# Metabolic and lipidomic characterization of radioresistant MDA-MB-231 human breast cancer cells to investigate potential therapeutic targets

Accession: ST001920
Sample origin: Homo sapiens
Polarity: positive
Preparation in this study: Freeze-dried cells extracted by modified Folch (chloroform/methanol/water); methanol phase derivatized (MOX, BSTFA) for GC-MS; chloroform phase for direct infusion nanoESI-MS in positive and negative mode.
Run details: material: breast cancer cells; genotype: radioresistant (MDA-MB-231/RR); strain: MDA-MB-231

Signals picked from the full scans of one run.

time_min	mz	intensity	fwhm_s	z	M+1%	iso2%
1.54	895.4	2.9e4	13	1	79	-
1.54	782.7	2.8e4	3	-	-	-
1.54	564.3	2.6e4	2	-	-	-
1.54	795.5	2.5e4	5	-	-	-
1.54	522.4	2.1e4	8	-	-	-
1.54	1034.1	2.1e4	8	-	-	-
1.54	813.3	2.0e4	15	-	-	-
1.54	1168.4	1.7e4	1	-	-	-
1.54	1018.0	1.7e4	1	1	86	-
1.55	734.5	3.1e4	5	-	-	-
1.55	591.2	2.5e4	10	-	-	-
1.55	776.5	2.4e4	5	-	-	-
1.55	590.7	2.0e4	3	-	-	-
1.55	763.6	2.0e4	7	-	-	-
1.55	706.5	2.7e4	6	-	-	-
1.55	772.7	2.6e4	9	1	75	-
1.55	749.7	1.9e4	2	-	-	-
1.55	1038.5	1.8e4	13	-	-	-
1.55	606.7	1.7e4	4	-	-	-
1.55	895.0	2.1e4	5	-	-	-
1.55	776.3	2.1e4	4	-	-	-
1.55	622.9	2.0e4	5	-	-	-
1.55	734.1	2.0e4	4	-	-	-
1.55	680.1	1.9e4	5	-	-	-
1.55	746.5	3.4e4	4	-	-	-
1.55	719.8	2.2e4	4	-	-	-
1.55	836.1	2.2e4	5	-	-	-
1.55	1043.7	2.0e4	5	-	-	-
1.55	612.8	2.6e4	2	-	-	-
1.55	897.1	2.0e4	2	-	-	-
1.55	773.3	1.9e4	5	-	-	-
1.55	616.6	1.8e4	4	-	-	-
1.55	1015.3	1.7e4	1	-	-	-
1.56	762.5	3.3e4	4	-	-	-
1.56	1055.5	2.1e4	1	-	-	-
1.56	767.4	1.8e4	3	-	-	-
1.56	1131.2	1.7e4	1	-	-	-
1.56	776.5	2.0e4	4	-	-	-
1.56	562.8	1.9e4	1	-	-	-
1.56	627.4	1.8e4	2	-	-	-
1.56	1069.2	1.7e4	2	-	-	-
1.56	576.6	3.0e4	7	-	-	-
1.56	564.2	2.1e4	5	-	-	-
1.56	735.7	1.9e4	5	-	-	-
1.56	1035.7	3.1e4	3	-	-	-
1.56	799.4	2.9e4	8	-	-	-
1.56	774.9	2.6e4	13	-	-	-
1.56	809.5	2.3e4	4	-	-	-
1.56	902.5	2.2e4	3	-	-	-
1.56	1038.3	1.7e4	1	-	-	-
1.56	578.3	2.9e4	3	-	-	-
1.56	985.3	2.7e4	9	-	-	-
1.56	797.6	2.1e4	8	-	-	-
1.56	1039.5	2.1e4	4	-	-	-
1.56	685.8	1.8e4	3	-	-	-
1.57	722.4	1.8e4	2	-	-	-
1.57	591.7	1.8e4	3	-	-	-
1.57	822.1	1.7e4	7	-	-	-
1.57	616.8	1.7e4	5	-	-	-
1.57	759.7	3.0e4	4	-	-	-
1.57	782.6	3.0e4	4	-	-	-
1.57	896.2	2.8e4	7	-	-	-
1.57	718.4	2.8e4	5	-	-	-
1.57	630.8	2.3e4	5	-	-	-
1.57	746.8	2.1e4	2	-	-	-
1.57	1008.4	2.0e4	2	-	-	-
1.57	746.4	3.1e4	3	-	-	-
1.57	832.4	2.7e4	7	-	-	-
1.57	706.6	2.4e4	5	-	-	-
1.57	641.2	2.3e4	7	-	-	-
1.57	504.5	2.2e4	3	-	-	-
1.57	595.4	2.1e4	2	-	-	-
1.57	835.2	2.1e4	9	-	-	-
1.57	796.4	2.0e4	6	-	-	-
1.57	623.3	1.9e4	2	-	-	-
1.57	1040.2	1.9e4	3	-	-	-
1.57	825.6	1.8e4	8	-	-	-
1.57	509.6	1.8e4	1	-	-	-
1.57	1019.3	1.7e4	5	1	77	-
1.57	843.3	1.7e4	1	1	85	-
1.57	985.2	2.6e4	9	-	-	-
1.57	762.7	2.3e4	1	-	-	-
1.57	797.2	2.2e4	4	-	-	-
1.57	793.8	1.9e4	1	-	-	-
1.57	822.9	1.8e4	1	-	-	-
1.57	685.1	1.8e4	4	1	64	-
1.57	1069.7	1.7e4	2	-	-	-
1.57	705.6	1.7e4	2	-	-	-
1.57	734.5	3.2e4	4	-	-	-
1.57	1041.6	2.4e4	2	-	-	-
1.57	791.5	2.2e4	2	-	-	-
1.57	744.5	2.2e4	4	-	-	-
1.57	640.7	1.9e4	2	-	-	-
1.57	841.6	1.8e4	2	-	-	-
1.57	960.0	1.8e4	1	-	-	-
1.57	1025.7	1.8e4	1	1	94	-
1.57	645.6	1.7e4	1	-	-	-
1.58	823.8	2.4e4	12	-	-	-
1.58	1034.7	2.2e4	8	-	-	-
1.58	523.0	2.0e4	4	-	-	-
1.58	813.6	2.0e4	4	-	-	-
1.58	830.7	1.9e4	4	-	-	-
1.58	1040.9	1.8e4	3	-	-	-
1.58	508.6	2.6e4	3	-	-	-
1.58	769.3	2.1e4	3	1	73	-
1.58	537.2	2.1e4	11	-	-	-
1.58	640.4	1.9e4	17	-	-	-
1.58	1168.0	1.9e4	3	1	89	-
1.58	523.0	1.9e4	4	-	-	-
1.58	705.3	1.7e4	3	-	-	-
1.58	563.2	3.4e4	3	-	-	-
1.58	622.4	2.6e4	5	-	-	-
1.58	577.7	2.6e4	5	-	-	-
1.58	613.1	2.5e4	7	-	-	-
1.58	896.7	2.3e4	11	-	-	-
1.58	775.7	1.9e4	8	-	-	-
1.58	719.5	1.7e4	3	-	-	-
1.58	812.5	3.2e4	3	-	-	-
1.58	1067.6	2.8e4	1	-	-	-
1.58	585.1	2.4e4	9	-	-	-
1.58	826.1	2.2e4	5	-	-	-
1.58	795.4	1.8e4	4	-	-	-
1.59	1036.8	2.9e4	13	-	-	-
1.59	575.3	2.2e4	4	-	-	-
1.59	1008.6	2.0e4	1	-	-	-
1.59	830.4	2.0e4	2	-	-	-
1.59	822.4	2.0e4	3	-	-	-
1.59	1041.5	1.9e4	12	-	-	-
1.59	565.0	1.8e4	1	-	-	-
1.59	687.6	1.7e4	3	-	-	-
1.59	944.9	2.3e4	3	-	-	-
1.59	986.4	2.0e4	2	1	60	-
1.59	1038.2	1.9e4	1	1	94	-
1.59	1027.2	1.7e4	3	1	81	-
1.59	752.6	1.7e4	3	-	-	-
1.59	799.5	3.0e4	2	-	-	-
1.59	774.9	2.9e4	6	-	-	-
1.59	624.9	2.6e4	6	-	-	-
1.59	721.9	2.3e4	1	-	-	-
1.59	642.2	2.0e4	4	-	-	-
1.59	684.1	1.8e4	2	-	-	-
1.59	758.1	3.2e4	3	-	-	-
1.59	625.2	2.7e4	18	-	-	-
1.59	643.0	1.8e4	4	-	-	-
1.59	784.2	1.7e4	1	-	-	-
1.59	790.4	2.9e4	2	-	-	-
1.59	823.0	2.8e4	3	1	68	-
1.59	748.4	2.6e4	10	1	59	-
1.59	607.2	2.3e4	13	-	-	-
1.59	825.1	2.2e4	4	-	-	-
1.59	606.8	2.2e4	10	-	-	-
1.59	623.8	2.1e4	4	-	-	-
1.59	1050.4	2.0e4	1	-	-	-
1.59	756.5	1.8e4	6	-	-	-
1.59	632.7	1.8e4	1	-	-	-
1.59	809.0	1.8e4	1	-	-	-
1.59	612.7	1.8e4	2	-	-	-
1.60	817.6	2.5e4	4	-	-	-
1.60	615.1	2.4e4	9	-	-	-
1.60	626.8	2.4e4	11	-	-	-
1.60	794.4	2.1e4	6	-	-	-
1.60	898.6	1.8e4	2	-	-	-
1.60	1043.8	1.7e4	2	-	-	-
1.60	1040.2	1.7e4	5	-	-	-
1.60	593.3	3.3e4	7	-	-	-
1.60	1168.4	2.4e4	6	1	89	-
1.60	576.1	2.3e4	3	-	-	-
1.60	614.1	1.8e4	3	-	-	-
1.60	836.6	1.7e4	1	-	-	-
1.60	613.2	2.4e4	6	-	-	-
1.60	480.5	2.2e4	5	-	-	-
1.60	639.9	1.9e4	4	-	-	-
1.60	792.4	1.8e4	6	-	-	-
1.60	768.1	1.8e4	1	-	-	-
1.60	828.3	1.8e4	3	-	-	-
1.60	842.8	1.8e4	5	1	60	-
1.60	1032.5	1.7e4	7	1	89	-
1.60	1036.7	1.7e4	2	-	-	-
1.60	610.0	3.4e4	7	-	-	-
1.60	730.3	2.6e4	1	-	-	-
1.60	706.4	2.3e4	2	-	-	-
1.60	811.6	2.1e4	9	-	-	-
1.60	768.8	2.0e4	1	-	-	-
1.60	747.6	1.9e4	3	-	-	-
1.60	1026.8	1.8e4	2	-	-	-
1.60	762.1	3.3e4	1	-	-	-
1.60	608.2	2.5e4	4	-	-	-
1.60	684.1	2.3e4	2	-	-	-
1.60	763.4	1.8e4	2	-	-	-
1.61	595.9	2.7e4	6	-	-	-
1.61	984.8	2.0e4	4	-	-	-
1.61	577.8	2.0e4	2	-	-	-
1.61	773.3	1.8e4	2	-	-	-
1.61	705.3	1.8e4	4	-	-	-
1.61	629.0	1.7e4	1	-	-	-
1.61	630.9	1.7e4	7	-	-	-
1.61	820.6	2.7e4	9	-	-	-
1.61	817.9	2.7e4	4	-	-	-
1.61	833.0	2.6e4	10	-	-	-
1.61	821.1	2.4e4	7	-	-	-
1.61	744.4	2.4e4	5	-	-	-
1.61	811.5	2.0e4	5	-	-	-
1.61	1008.7	2.1e4	2	-	-	-
1.61	766.4	2.1e4	3	-	-	-
1.61	704.8	1.9e4	2	1	62	-
1.61	1039.8	1.7e4	2	-	-	-
1.61	563.0	3.5e4	7	-	-	-
1.61	804.9	3.4e4	4	1	55	-
1.61	578.6	3.2e4	3	1	60	-
1.61	789.6	3.1e4	2	1	64	-
1.61	832.4	2.8e4	7	1	76	-
1.61	895.7	2.6e4	7	-	-	-
1.61	504.6	2.3e4	2	-	-	-
1.61	795.8	2.0e4	7	-	-	-
1.61	613.9	1.7e4	8	-	-	-
1.61	600.2	1.7e4	3	-	-	-
1.61	816.4	3.3e4	4	-	-	-
1.61	1036.2	3.3e4	4	-	-	-
1.61	730.5	1.9e4	6	1	58	-
1.61	677.2	1.8e4	3	-	-	-
1.61	1026.8	1.8e4	6	-	-	-
1.61	844.2	1.8e4	2	-	-	-
1.61	641.4	1.7e4	1	-	-	-
1.62	1056.2	1.9e4	2	-	-	-
1.62	822.4	1.8e4	1	-	-	-
1.62	584.7	1.7e4	2	-	-	-
1.62	798.6	3.2e4	2	-	-	-
1.62	746.8	2.8e4	3	-	-	-
1.62	718.5	2.1e4	6	-	-	-
1.62	684.1	1.8e4	2	-	-	-
1.62	578.5	3.1e4	13	-	-	-
1.62	772.7	2.8e4	6	-	-	-
1.62	627.1	2.6e4	5	-	-	-
1.62	591.2	2.2e4	4	-	-	-
1.62	1034.4	2.1e4	2	-	-	-
1.62	983.2	1.9e4	2	-	-	-
1.62	812.5	1.8e4	10	-	-	-
1.62	638.3	1.8e4	5	-	-	-
1.62	508.6	3.2e4	5	-	-	-
1.62	822.5	2.5e4	10	-	-	-
1.62	782.8	2.4e4	3	-	-	-
1.62	641.2	2.3e4	6	-	-	-
1.62	752.3	1.9e4	5	-	-	-
1.62	592.8	3.2e4	4	-	-	-
1.62	810.5	3.0e4	7	-	-	-
1.62	1007.2	2.1e4	2	-	-	-
1.62	577.3	1.9e4	1	-	-	-
1.63	733.5	2.8e4	4	-	-	-
1.63	832.9	2.7e4	2	-	-	-
1.63	920.1	2.1e4	3	-	-	-
1.63	825.0	2.1e4	3	-	-	-
1.63	824.2	2.0e4	9	-	-	-
1.63	564.1	2.4e4	2	-	-	-
1.63	622.9	1.9e4	13	-	-	-
1.63	586.2	1.9e4	3	-	-	-
1.63	780.5	1.8e4	6	-	-	-
1.63	730.5	1.8e4	1	-	-	-
1.63	733.5	3.2e4	3	-	-	-
1.63	776.5	2.4e4	6	-	-	-
1.63	593.4	2.2e4	1	-	-	-
1.63	985.6	2.2e4	3	-	-	-
1.63	850.4	1.7e4	1	-	-	-
1.63	820.8	2.7e4	9	-	-	-
1.63	703.4	2.3e4	9	-	-	-
1.63	718.7	2.3e4	2	-	-	-
1.63	798.1	2.2e4	7	-	-	-
1.63	1008.7	2.1e4	4	-	-	-
1.63	782.3	2.0e4	2	-	-	-
1.63	896.5	1.9e4	2	-	-	-
1.63	628.3	1.9e4	5	-	-	-
1.63	793.6	1.7e4	3	-	-	-
1.63	830.6	1.7e4	2	-	-	-
1.63	721.4	2.7e4	8	1	67	-
1.63	809.5	2.4e4	6	-	-	-
1.63	508.9	2.1e4	1	-	-	-
1.64	814.5	2.9e4	1	-	-	-
1.64	611.8	2.8e4	1	-	-	-
1.64	706.5	2.5e4	3	-	-	-
1.64	811.6	2.5e4	5	-	-	-
1.64	752.4	2.2e4	5	1	65	-
1.64	1035.5	2.2e4	6	-	-	-
1.64	615.9	1.8e4	5	-	-	-
1.64	1055.1	1.8e4	8	-	-	-
1.64	685.1	1.8e4	3	-	-	-
1.64	763.6	1.7e4	2	-	-	-
1.64	809.6	2.6e4	1	-	-	-
1.64	735.5	1.9e4	8	-	-	-
1.64	827.3	1.8e4	5	-	-	-
1.64	805.1	3.3e4	5	-	-	-
1.64	608.2	2.9e4	9	-	-	-
1.64	612.3	2.7e4	4	-	-	-
1.64	576.2	2.6e4	3	-	-	-
1.64	704.5	2.3e4	10	-	-	-
1.64	986.4	2.1e4	3	1	87	-
1.64	816.4	2.8e4	1	-	-	-
1.64	808.7	2.5e4	8	-	-	-
1.64	1155.6	2.1e4	3	-	-	-
1.64	831.9	2.0e4	3	-	-	-
1.64	773.0	1.8e4	4	-	-	-
1.64	532.2	3.3e4	6	-	-	-
1.64	1014.7	2.6e4	3	-	-	-
1.64	769.4	2.5e4	6	-	-	-
1.64	815.5	2.4e4	2	-	-	-
1.64	590.8	2.1e4	9	-	-	-
1.64	607.3	2.0e4	12	-	-	-
1.64	792.4	2.0e4	6	-	-	-
1.64	680.3	1.9e4	2	-	-	-
1.64	1060.3	1.8e4	4	-	-	-
1.64	565.3	1.8e4	2	-	-	-
1.65	762.5	3.0e4	7	-	-	-
1.65	780.8	2.0e4	1	-	-	-
1.65	842.7	1.8e4	1	-	-	-
1.65	641.5	1.8e4	1	-	-	-
1.65	782.7	2.6e4	1	-	-	-
1.65	986.5	2.6e4	3	-	-	-
1.65	824.6	2.0e4	3	-	-	-
1.65	766.2	1.7e4	1	-	-	-
1.65	744.5	2.6e4	2	-	-	-
1.65	759.6	2.6e4	1	-	-	-
1.65	614.1	2.1e4	8	-	-	-
1.65	897.1	2.0e4	2	-	-	-
1.65	843.1	1.7e4	6	-	-	-
1.65	759.8	3.0e4	2	-	-	-
1.65	783.7	2.4e4	6	-	-	-
1.65	585.4	2.1e4	1	-	-	-
1.65	744.7	1.9e4	3	-	-	-
1.65	679.9	1.8e4	3	-	-	-
1.65	794.5	1.8e4	7	-	-	-
1.65	577.4	1.7e4	4	-	-	-
1.65	591.3	1.7e4	3	-	-	-
1.66	522.7	2.3e4	4	-	-	-
1.66	684.1	2.1e4	3	-	-	-
1.66	895.2	1.7e4	4	-	-	-
1.66	1038.1	1.7e4	1	1	94	-
1.66	594.2	2.9e4	3	-	-	-
1.66	796.8	2.7e4	12	-	-	-
1.66	799.7	2.7e4	8	-	-	-
1.66	1035.2	2.5e4	2	-	-	-
1.66	718.3	2.2e4	7	-	-	-
1.66	796.2	2.2e4	3	-	-	-
1.66	826.2	2.0e4	8	-	-	-
1.66	778.3	1.9e4	4	-	-	-
1.66	831.2	1.9e4	3	-	-	-
1.66	1026.4	1.7e4	3	-	-	-
1.66	721.4	3.4e4	2	-	-	-
1.66	814.9	3.1e4	1	-	-	-
1.66	627.0	2.6e4	7	-	-	-
1.66	640.9	2.1e4	4	-	-	-
1.66	748.6	2.1e4	3	-	-	-
1.66	575.6	2.0e4	5	-	-	-
1.66	823.9	1.9e4	3	-	-	-
1.66	677.2	1.7e4	2	-	-	-
1.66	848.2	1.7e4	1	-	-	-
1.66	825.6	1.9e4	6	-	-	-
1.66	795.4	1.8e4	4	-	-	-
1.66	766.5	1.8e4	2	-	-	-
1.66	1042.6	1.7e4	4	-	-	-
1.67	625.2	2.7e4	5	-	-	-
1.67	1037.1	2.5e4	11	-	-	-
1.67	796.7	2.2e4	1	-	-	-
1.67	831.2	2.2e4	11	-	-	-
1.67	591.4	1.9e4	2	-	-	-
1.67	1169.5	1.9e4	1	-	-	-
1.67	947.0	1.7e4	1	-	-	-
1.67	624.4	1.9e4	6	-	-	-
1.67	642.0	1.7e4	1	-	-	-
1.67	784.7	3.3e4	4	-	-	-
1.67	768.4	3.0e4	5	-	-	-
1.67	703.5	2.9e4	6	-	-	-
1.67	576.4	2.4e4	5	-	-	-
1.67	1034.0	2.1e4	5	-	-	-
1.67	1034.6	1.8e4	2	-	-	-
1.67	1043.2	1.8e4	5	-	-	-
1.67	532.2	3.3e4	4	1	47	-
1.67	815.3	3.3e4	1	-	-	-
1.67	819.8	2.8e4	1	-	-	-
1.67	822.6	2.2e4	3	-	-	-
1.67	746.0	2.2e4	1	-	-	-
1.67	1055.6	2.2e4	1	-	-	-
1.67	685.1	1.7e4	3	-	-	-
1.67	508.6	3.0e4	2	-	-	-
1.67	730.5	2.4e4	9	-	-	-
1.67	748.4	2.2e4	6	-	-	-
1.67	1037.4	2.2e4	8	1	85	-
1.67	829.6	1.8e4	3	-	-	-
1.67	798.7	1.7e4	0	-	-	-
1.68	608.0	2.5e4	3	-	-	-
1.68	985.2	2.5e4	10	-	-	-
1.68	611.9	2.2e4	3	-	-	-
1.68	777.3	2.1e4	7	-	-	-
1.68	783.4	1.8e4	1	-	-	-
1.68	722.3	1.7e4	1	-	-	-
1.68	809.7	2.3e4	13	1	75	-
1.68	1042.6	1.9e4	2	1	85	-
1.68	750.6	1.9e4	2	-	-	-
1.68	1008.7	1.7e4	1	-	-	-
1.68	805.4	2.9e4	8	-	-	-
1.68	592.2	2.2e4	8	-	-	-
1.68	812.7	1.8e4	4	-	-	-
1.68	704.4	3.1e4	1	-	-	-
